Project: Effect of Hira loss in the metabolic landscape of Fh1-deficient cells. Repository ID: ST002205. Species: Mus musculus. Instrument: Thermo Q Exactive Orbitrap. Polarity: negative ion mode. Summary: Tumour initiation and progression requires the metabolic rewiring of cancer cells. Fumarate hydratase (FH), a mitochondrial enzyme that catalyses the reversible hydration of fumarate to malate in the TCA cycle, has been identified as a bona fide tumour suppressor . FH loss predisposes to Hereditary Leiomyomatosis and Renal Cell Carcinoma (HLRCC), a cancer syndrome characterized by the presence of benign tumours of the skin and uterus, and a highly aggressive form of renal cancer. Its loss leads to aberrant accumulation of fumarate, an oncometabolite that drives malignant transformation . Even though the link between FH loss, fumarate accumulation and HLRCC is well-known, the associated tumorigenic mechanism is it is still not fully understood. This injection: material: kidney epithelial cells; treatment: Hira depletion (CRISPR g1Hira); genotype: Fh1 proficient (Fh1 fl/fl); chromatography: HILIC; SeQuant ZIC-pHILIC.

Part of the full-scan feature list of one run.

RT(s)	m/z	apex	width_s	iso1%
1012	779.732	1.1e6	6	-
1013	100.986	5.3e7	13	-
1013	408.856	9.6e6	7	11
1013	355.874	9.3e6	7	7
1013	628.772	7.5e6	8	10
1013	375.870	7.3e6	7	10
1013	562.800	5.1e6	9	8
1013	840.701	4.3e6	7	9
1013	734.737	3.4e6	7	-
1013	668.765	1.6e6	8	-
1013	461.838	1.3e6	8	-
1013	681.754	1.2e6	5	-
1014	456.836	1.0e7	8	5
1014	522.808	8.2e6	9	6
1014	500.826	2.8e6	8	-
1014	139.976	2.0e6	5	-
1014	575.790	1.3e6	6	-
1015	416.843	2.6e7	9	6
1015	350.871	2.2e7	10	4
1015	363.861	3.9e6	7	13
1015	383.857	2.3e6	7	14
1015	222.924	2.2e6	12	-
1015	750.711	2.0e6	7	14
1015	328.889	1.8e6	11	-
1015	856.675	1.8e6	7	-
1015	394.861	1.6e6	10	-
1015	309.894	1.2e6	10	-
1016	310.878	2.9e7	11	4
1016	538.782	4.6e6	8	6
1016	644.746	3.3e6	8	15
1016	424.830	3.0e6	7	23
1016	578.774	2.5e6	7	8
1016	516.800	1.9e6	9	-
1016	269.902	1.4e6	11	-
1016	371.848	1.4e6	7	25
1017	204.914	4.1e7	13	2
1017	244.906	3.8e7	12	2
1017	178.934	1.6e7	13	1
1017	432.817	1.1e7	9	6
1017	472.810	5.2e6	8	6
1017	72.969	3.6e6	8	-
1017	288.896	3.1e6	12	-
1017	660.720	1.7e6	7	-
1017	594.748	1.4e6	8	-
1019	260.880	1.4e7	10	2
1019	326.852	1.4e7	10	4
1019	138.942	1.3e7	14	-
1019	182.932	1.2e7	14	2
1019	366.845	9.7e6	9	4
1019	160.950	6.1e6	15	3
1019	200.942	4.7e6	14	-
1019	448.791	4.1e6	8	6
1019	488.784	2.3e6	8	-
1019	554.756	2.2e6	8	5
1020	382.819	3.2e6	9	4
1020	156.952	2.7e6	12	-
1020	304.870	2.2e6	10	5
1020	532.774	1.2e6	9	-
1021	220.888	1.6e7	12	2
1021	116.960	1.4e7	15	1
1021	95.986	7.9e6	15	-
1021	342.826	3.5e6	9	3
1021	101.061	1.9e6	21	-
1021	464.765	1.3e6	8	-
1022	139.976	4.9e6	10	-
1022	72.969	3.9e6	8	-
1022	276.854	2.4e6	10	-
1022	198.906	2.2e6	10	-
1022	236.862	1.9e6	12	-
1022	154.916	1.4e6	13	-
1025	139.976	3.6e6	5	-
1028	100.986	1.1e7	7	-
1030	94.981	3.8e6	16	-
1030	101.061	2.0e6	8	-
1035	94.981	4.0e6	5	-
1038	96.970	2.2e6	12	-
1038	101.061	2.0e6	19	-
1043	96.970	2.4e6	8	-
1048	94.981	4.2e6	24	-
1053	96.970	2.3e6	14	-
1055	101.061	1.9e6	5	-
1060	94.981	4.1e6	6	-
1068	96.970	2.2e6	25	-
1068	101.061	2.0e6	12	-
1069	94.981	4.2e6	13	-
1083	94.981	4.2e6	6	-
1089	94.981	4.2e6	17	-
1089	96.970	2.2e6	6	-
1089	172.958	2.1e6	143	-
1090	101.061	1.9e6	11	-
1099	96.970	2.1e6	7	-
1102	101.061	1.9e6	12	-
1103	96.970	2.2e6	47	-
1115	101.061	1.9e6	13	-
1122	94.981	3.9e6	14	-
1124	101.061	1.9e6	17	-
1139	101.061	2.0e6	15	-
1144	94.981	3.8e6	5	-
1148	94.981	3.7e6	13	-
1150	96.970	1.9e6	8	-
